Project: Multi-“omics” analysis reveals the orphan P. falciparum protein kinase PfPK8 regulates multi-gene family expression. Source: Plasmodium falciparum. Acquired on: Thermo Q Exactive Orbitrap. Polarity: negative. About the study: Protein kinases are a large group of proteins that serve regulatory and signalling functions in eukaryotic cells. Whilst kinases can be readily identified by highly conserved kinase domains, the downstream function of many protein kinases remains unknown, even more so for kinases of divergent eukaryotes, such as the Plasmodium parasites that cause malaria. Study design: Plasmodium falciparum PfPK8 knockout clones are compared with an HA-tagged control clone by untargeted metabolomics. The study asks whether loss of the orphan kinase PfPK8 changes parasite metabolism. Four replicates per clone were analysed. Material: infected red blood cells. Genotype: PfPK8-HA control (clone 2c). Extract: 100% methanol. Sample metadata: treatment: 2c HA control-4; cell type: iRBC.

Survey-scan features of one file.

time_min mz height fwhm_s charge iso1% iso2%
9.49 217.082 2.1e5 27 - - -
9.49 241.217 1.1e5 16 - - -
9.49 637.348 8.0e4 12 - - -
9.51 93.973 1.1e5 10 - - -
9.51 267.066 1.0e5 6 - - -
9.53 201.113 7.6e4 9 - - -
9.53 128.030 4.8e4 9 - - -
9.57 372.222 1.2e5 12 - - -
9.59 244.129 1.1e5 14 - - -
9.59 112.976 9.8e4 6 - - -
9.59 134.047 8.4e4 10 - - -
9.61 692.430 9.1e4 6 - - -
9.62 131.091 9.5e4 16 - - -
9.62 242.140 8.9e4 5 - - -
9.62 103.999 8.8e4 8 - - -
9.62 127.897 4.8e4 20 - - -
9.64 114.056 1.6e5 119 - - -
9.64 579.282 1.3e5 17 - - -
9.64 325.184 8.7e4 28 - - -
9.65 298.189 8.0e4 8 - - -
9.69 93.973 1.1e5 6 - - -
9.69 237.188 1.0e5 11 - - -
9.69 1190.987 9.6e4 6 - - -
9.70 341.183 3.7e5 22 1 12 -
9.70 134.865 8.2e4 21 - - -
9.72 237.137 3.8e5 14 - - -
9.72 112.994 1.4e5 16 - - -
9.72 88.040 8.3e4 12 - - -
9.72 479.186 4.5e4 15 - - -
9.75 237.152 8.0e4 9 - - -
9.76 185.105 1.6e5 40 - - -
9.76 1189.985 1.1e5 8 - - -
9.76 158.082 6.9e4 13 - - -
9.78 237.144 1.7e5 21 - - -
9.78 1192.485 9.7e4 17 - - -
9.80 386.237 1.7e5 7 - - -
9.80 135.945 8.9e4 6 - - -
9.81 495.250 7.7e4 17 - - -
9.81 181.072 7.5e4 12 - - -
9.81 200.173 4.6e4 12 - - -
9.83 112.977 1.4e5 6 - - -
9.83 301.088 1.3e5 24 - - -
9.83 93.973 1.1e5 5 - - -
9.84 481.161 3.0e5 12 1 13 -
9.84 317.126 2.1e5 24 - - -
9.84 185.112 1.3e5 7 - - -
9.84 128.026 1.1e5 17 - - -
9.84 185.082 8.3e4 13 - - -
9.84 570.244 8.2e4 7 - - -
9.86 609.317 2.0e5 50 1 24 -
9.86 159.066 1.1e5 8 - - -
9.86 226.164 9.5e4 8 - - -
9.88 298.189 9.9e4 8 - - -
9.89 475.263 1.4e5 10 - - -
9.89 555.224 7.8e4 20 - - -
9.89 255.219 4.9e4 9 - - -
9.91 121.041 1.2e5 6 - - -
9.91 973.367 8.0e4 8 - - -
9.91 398.204 7.8e4 15 - - -
9.91 132.868 7.1e4 7 - - -
9.91 239.077 5.9e4 10 - - -
9.92 112.977 8.9e4 5 - - -
9.94 187.097 1.0e5 5 - - -
9.94 116.960 8.1e4 24 - - -
9.94 239.062 6.4e4 9 - - -
9.96 357.089 1.2e5 8 - - -
9.96 112.979 9.6e4 8 - - -
9.97 237.045 3.4e5 13 - - -
9.97 308.125 9.6e4 20 - - -
9.97 260.077 7.6e4 19 - - -
9.99 93.973 1.1e5 13 - - -
9.99 325.152 8.1e4 12 - - -
9.99 173.082 6.4e4 30 - - -
10.02 214.833 5.8e4 8 - - -
10.04 247.093 3.9e5 24 - - -
10.04 237.144 1.4e5 13 - - -
10.04 421.220 8.0e4 12 - - -
10.04 245.115 7.9e4 22 - - -
10.04 891.380 7.0e4 19 - - -
10.07 157.051 6.6e4 16 - - -
10.08 112.994 1.2e5 11 - - -
10.08 417.190 1.1e5 11 - - -
10.08 128.046 9.6e4 11 - - -
10.08 127.897 9.6e4 5 - - -
10.10 332.146 1.3e5 43 - - -
10.10 93.973 1.1e5 8 - - -
10.10 497.228 6.7e4 15 - - -
10.11 547.733 1.6e5 19 2 66 -
10.11 311.169 8.4e4 13 - - -
10.11 147.030 7.4e4 29 - - -
10.11 374.132 7.3e4 5 - - -
10.11 215.093 7.0e4 22 - - -
10.11 327.167 6.9e4 10 - - -
10.13 607.349 8.4e4 8 - - -
10.15 735.270 3.7e5 40 - - -
10.15 364.820 1.9e5 7 3 43 -
10.15 570.246 7.6e4 13 - - -
10.15 1096.474 6.9e4 12 - - -
10.16 373.130 3.4e5 11 - - -
10.16 498.175 2.4e5 93 - - -
10.16 112.977 1.1e5 9 - - -
10.16 395.111 1.0e5 9 - - -
10.16 181.072 9.8e4 4 - - -
10.16 143.071 9.3e4 7 - - -
10.16 419.171 8.9e4 19 - - -
10.19 514.148 7.5e4 10 - - -
10.19 228.124 6.6e4 9 - - -
10.19 237.193 6.2e4 19 - - -
10.21 214.145 6.4e4 22 - - -
10.23 238.120 1.5e5 4 - - -
10.23 736.273 1.3e5 13 1 69 -
10.23 213.185 7.5e4 3 - - -
10.23 161.046 7.0e4 23 - - -
10.24 96.970 1.8e5 44 - - -
10.24 751.243 8.3e4 13 - - -
10.24 489.304 7.2e4 27 - - -
10.26 269.249 8.3e4 10 - - -
10.27 691.431 2.7e5 126 - - -
10.27 112.978 1.4e5 15 - - -
10.29 126.020 2.0e5 16 - - -
10.29 144.067 1.8e5 24 - - -
10.29 954.388 7.6e4 27 - - -
10.30 91.040 2.1e5 8 - - -
10.30 93.973 1.3e5 7 - - -
10.32 132.868 6.6e4 11 - - -
10.33 144.030 3.3e5 24 - - -
10.35 125.900 2.8e5 97 - - -
10.35 623.333 2.0e5 102 - - -
10.35 237.159 7.8e4 6 - - -
10.37 471.177 1.1e5 8 - - -
10.38 384.144 1.1e5 21 - - -
10.40 475.118 2.5e5 13 - - -
10.41 118.798 4.6e4 17 - - -
10.43 417.199 2.6e5 20 - - -
10.43 1189.987 1.4e5 17 - - -
10.43 105.936 1.3e5 8 - - -
10.44 93.973 2.3e5 8 - - -
10.44 301.088 2.3e5 17 - - -
10.44 136.007 1.6e5 19 - - -
10.44 106.981 7.4e4 18 - - -
10.44 241.091 7.1e4 21 - - -
10.44 147.049 5.5e4 19 - - -
10.47 1192.486 1.7e5 5 - - -
10.51 112.994 1.5e5 8 - - -
10.52 1190.986 1.3e5 12 2 176 -
10.52 118.799 4.9e4 9 - - -
10.54 441.167 2.3e5 15 - - -
10.54 93.973 2.1e5 7 - - -
10.57 238.063 2.3e5 5 - - -
10.57 207.080 6.0e4 6 - - -
10.58 475.117 1.8e5 10 - - -
10.58 1192.488 7.0e4 9 - - -
10.63 112.978 1.1e5 11 - - -
10.63 473.208 1.0e5 12 - - -
10.63 112.995 9.0e4 13 - - -
10.65 239.062 8.6e4 6 - - -
10.66 495.250 7.4e4 9 - - -
10.68 373.172 8.7e4 19 - - -
10.68 611.272 8.3e4 8 - - -
10.68 173.045 7.5e4 5 - - -
10.68 751.244 7.2e4 7 - - -
10.68 570.245 6.8e4 17 - - -
10.68 463.260 6.0e4 4 - - -
10.68 1211.467 5.6e4 4 - - -
10.69 623.333 1.7e5 12 - - -
10.69 609.316 1.3e5 9 1 35 -
10.69 105.936 7.4e4 83 - - -
10.69 513.209 6.4e4 17 - - -
10.69 479.255 4.8e4 8 - - -
10.71 735.270 3.5e5 12 1 38 23
10.71 497.227 2.1e5 10 1 33 -
10.71 185.105 7.7e4 31 - - -
10.71 607.350 7.5e4 10 - - -
10.71 692.431 6.6e4 8 - - -
10.71 515.144 5.9e4 5 - - -
10.71 87.045 5.7e4 46 - - -
10.71 127.897 5.5e4 95 - - -
10.71 973.368 5.5e4 6 - - -
10.71 608.337 4.8e4 9 - - -
10.73 513.146 3.3e5 12 - - -
10.73 419.171 1.0e5 8 - - -
10.73 335.069 9.9e4 8 - - -
10.73 519.154 8.9e4 6 - - -
10.73 117.056 5.9e4 18 - - -
10.73 637.349 5.5e4 11 - - -
10.73 483.214 5.2e4 12 - - -
10.73 277.071 5.1e4 6 - - -
10.73 319.037 4.9e4 16 - - -
10.73 149.082 4.9e4 85 - - -
10.74 448.179 3.0e5 12 1 25 12
10.74 275.047 2.2e5 12 - - -
10.74 471.177 1.5e5 15 1 20 -
10.74 658.264 1.2e5 8 1 33 -
10.74 554.250 7.2e4 10 - - -
10.74 757.252 7.1e4 8 - - -
10.74 624.336 6.0e4 7 - - -
10.74 303.063 5.8e4 10 - - -
10.74 257.057 5.3e4 9 - - -
10.74 101.736 5.3e4 8 - - -
10.76 279.233 8.8e4 106 - - -
10.76 299.066 8.1e4 11 - - -
10.76 676.334 5.5e4 13 - - -
10.76 535.128 5.2e4 7 - - -
10.76 705.422 4.5e4 12 - - -
10.78 330.167 1.3e5 18 - - -
10.78 505.172 9.1e4 9 - - -
10.81 144.067 1.8e5 203 - - -
10.81 642.254 8.9e4 13 1 31 -
10.81 113.036 7.2e4 17 - - -
10.81 130.074 7.0e4 9 - - -
10.81 716.528 6.3e4 82 1 55 -
10.81 112.975 6.0e4 11 - - -
10.81 211.145 4.6e4 96 - - -
10.82 157.025 3.3e5 17 1 8 -
10.82 420.164 2.0e5 16 1 25 -
10.82 279.099 1.4e5 21 - - -
10.82 171.066 4.5e4 72 - - -
10.84 316.151 4.3e5 16 1 16 -
10.84 135.031 3.4e5 12 - - -
10.84 187.098 1.6e5 29 - - -
10.84 226.165 1.3e5 86 - - -
10.84 274.104 8.9e4 14 - - -
10.84 281.112 6.3e4 13 - - -
10.84 229.156 6.2e4 83 - - -
10.84 122.976 4.8e4 65 - - -
10.84 191.085 4.6e4 10 - - -
10.86 297.047 4.8e4 67 - - -
10.88 130.077 1.2e5 5 - - -
10.88 112.978 1.0e5 7 - - -
10.88 544.289 7.0e4 15 - - -
10.88 461.204 5.5e4 13 - - -
10.89 399.250 1.7e5 83 - - -
10.89 389.167 5.5e4 20 - - -
10.89 787.336 5.2e4 9 - - -
10.91 765.354 6.2e4 11 1 45 -
10.92 190.583 2.1e5 15 - - -
10.92 213.161 1.6e5 93 - - -
10.92 426.137 8.3e4 19 - - -
10.92 130.098 6.1e4 10 - - -
10.92 364.163 5.9e4 12 - - -
10.94 404.155 4.1e5 15 1 19 -
10.94 420.129 1.0e5 13 - - -
10.94 382.121 6.6e4 9 - - -
10.94 593.262 4.6e4 15 - - -
10.98 439.239 1.3e5 18 1 20 -
10.98 453.335 7.8e4 79 - - -
10.99 469.205 4.6e4 15 - - -
10.99 115.004 4.5e4 29 - - -
11.01 369.251 1.0e5 83 - - -
11.01 112.979 9.1e4 7 - - -
11.02 143.083 1.9e5 93 - - -
11.02 459.150 6.2e4 17 - - -
11.02 361.136 4.5e4 15 - - -
11.04 159.077 2.3e5 13 - - -
11.04 219.099 1.8e5 24 - - -
11.04 267.096 7.2e4 18 - - -
11.06 227.104 1.4e5 16 - - -
11.06 112.977 1.2e5 13 - - -
11.06 396.188 9.7e4 17 1 20 -
11.06 112.997 6.6e4 17 - - -
11.06 218.080 5.0e4 10 - - -
11.09 152.996 7.6e4 19 - - -
11.11 112.994 1.2e5 14 - - -
11.11 293.114 1.2e5 19 1 12 -
11.11 121.041 6.6e4 111 - - -
11.13 189.088 2.9e5 16 - - -
11.13 370.102 5.7e4 14 - - -
11.13 138.942 5.6e4 76 - - -
11.16 784.150 1.9e5 15 1 35 11
11.16 314.136 7.1e4 15 - - -
11.18 296.136 2.6e5 15 - - -
11.18 354.129 2.1e5 19 1 17 -
11.21 165.570 1.5e5 18 - - -
11.21 423.152 9.1e4 16 1 25 -
11.21 193.072 8.6e4 84 - - -
11.23 679.503 8.0e4 82 - - -
11.23 99.045 6.3e4 105 - - -
11.23 250.037 6.2e4 36 - - -
11.24 376.115 7.2e4 17 - - -
11.29 112.977 1.3e5 31 - - -
11.29 112.995 8.5e4 14 - - -
11.29 130.077 7.3e4 10 - - -
11.29 242.078 6.8e4 17 - - -
11.29 130.099 5.2e4 13 - - -
11.31 513.210 3.2e5 15 1 29 -
11.31 251.065 7.6e4 16 - - -
11.31 215.093 6.9e4 35 - - -
11.31 130.075 6.0e4 15 - - -
11.31 863.593 5.4e4 18 - - -
11.31 185.073 5.0e4 14 - - -
11.33 452.332 4.1e5 83 - - -
11.33 417.162 4.6e4 14 - - -
11.34 637.429 6.2e4 17 1 44 -
11.34 396.181 5.6e4 13 - - -
11.34 393.175 5.0e4 10 - - -
11.34 114.038 4.6e4 18 - - -
11.36 171.078 1.5e5 18 - - -
11.36 269.076 1.1e5 16 - - -
11.36 227.140 4.7e4 85 - - -
11.36 285.050 4.6e4 15 - - -
11.38 672.336 6.9e4 16 1 52 -
11.38 247.068 6.2e4 18 - - -
11.40 207.075 1.6e5 15 - - -
11.40 893.609 1.0e5 15 1 42 22
11.40 423.186 8.6e4 9 - - -
11.40 281.076 5.5e4 19 - - -
11.41 353.158 2.5e5 15 1 17 -
11.41 299.086 1.1e5 20 - - -
11.41 667.440 8.1e4 18 1 45 -
11.41 426.191 6.2e4 17 1 40 -
11.41 397.220 5.1e4 12 - - -
11.43 302.136 5.4e4 28 - - -
11.44 260.089 3.5e5 15 1 11 -
11.44 469.205 7.4e4 17 - - -
11.46 241.156 1.8e5 87 - - -
11.46 88.040 5.5e4 95 - - -
11.48 103.015 7.9e4 106 - - -
11.48 105.019 5.1e4 23 - - -
11.48 255.110 4.7e4 27 - - -
11.51 653.331 8.2e4 22 1 54 -
11.55 112.994 1.3e5 26 - - -
11.55 534.197 9.7e4 16 1 26 -
11.56 148.044 3.7e5 12 - - -
11.56 112.997 4.8e4 8 - - -
11.58 241.038 1.1e5 13 - - -
11.58 167.058 7.1e4 85 - - -
11.58 197.054 4.9e4 22 - - -
11.59 225.065 3.6e5 15 1 13 -
11.59 678.500 3.3e5 85 - - -
11.59 444.210 2.1e5 15 1 21 -
11.59 177.041 1.0e5 31 - - -
11.59 414.170 1.0e5 14 1 24 -
11.59 265.057 7.8e4 13 - - -
11.59 562.119 5.2e4 15 - - -
11.61 245.114 2.9e5 19 1 10 -
11.61 149.046 1.0e5 25 - - -
11.64 473.311 6.9e4 39 - - -
11.66 100.985 3.0e5 83 - - -
11.69 184.968 6.0e4 67 - - -
11.71 116.960 1.6e5 85 - - -
11.71 160.949 9.4e4 84 - - -
11.71 389.168 7.3e4 22 - - -
11.73 253.086 4.5e5 18 1 10 -
11.73 112.978 8.9e4 7 - - -
11.73 206.047 8.0e4 77 - - -
11.73 275.068 5.7e4 20 - - -
11.74 181.072 3.7e5 73 - - -
11.74 122.968 1.1e5 74 - - -
11.74 216.099 1.0e5 17 - - -
11.74 296.797 9.7e4 14 3 71 -
11.74 152.018 7.8e4 42 - - -
11.74 496.216 6.5e4 17 1 30 -
11.74 91.022 5.3e4 105 - - -
11.76 188.939 5.9e4 70 - - -
11.76 393.164 5.3e4 15 - - -
11.78 761.479 4.7e4 67 1 51 -
11.80 892.406 1.8e5 13 1 47 18
11.80 144.975 1.3e5 83 - - -
11.80 246.109 9.5e4 19 - - -
11.80 699.479 4.8e4 72 - - -
11.81 173.082 1.0e5 18 - - -
11.81 306.049 7.9e4 48 - - -
11.81 617.355 7.0e4 49 - - -
11.81 855.365 6.4e4 15 - - -
11.81 140.978 5.3e4 71 - - -
11.81 467.324 5.0e4 79 - - -
11.83 445.699 1.2e5 13 2 52 -
11.83 247.081 9.7e4 15 - - -
11.85 110.036 1.1e5 13 - - -
11.85 291.121 5.1e4 24 - - -
11.85 255.048 5.0e4 19 - - -
11.86 121.030 2.8e5 127 - - -
11.86 233.066 1.6e5 18 - - -
11.88 287.052 3.6e5 13 1 12 -
11.88 378.098 2.4e5 15 - - -
11.88 718.305 2.1e5 15 1 46 10
11.88 264.060 9.0e4 12 - - -
11.88 204.913 6.8e4 41 - - -
11.88 358.649 5.7e4 14 - - -
11.88 112.979 5.1e4 15 - - -
11.90 337.104 1.3e5 15 1 18 -
11.90 729.343 4.7e4 16 1 42 -
11.95 359.157 1.7e5 20 1 16 -
11.95 378.134 1.0e5 14 - - -
11.95 168.050 7.3e4 87 - - -
11.95 119.050 5.7e4 92 - - -
11.95 203.054 5.0e4 38 - - -
11.96 273.097 5.4e4 11 - - -
11.98 166.023 1.3e5 96 - - -
11.98 112.996 9.4e4 15 - - -
12.00 145.062 2.3e5 17 - - -
12.08 309.074 4.7e4 10 - - -
12.10 199.805 3.8e5 6 - - -
12.10 224.013 6.0e4 11 - - -
12.11 808.119 1.3e5 13 1 39 -
12.13 92.928 2.4e5 5 - - -
12.15 531.255 1.6e5 16 - - -
12.15 169.834 6.8e4 16 - - -
12.15 254.698 5.0e4 8 - - -
12.16 504.210 1.8e5 17 - - -
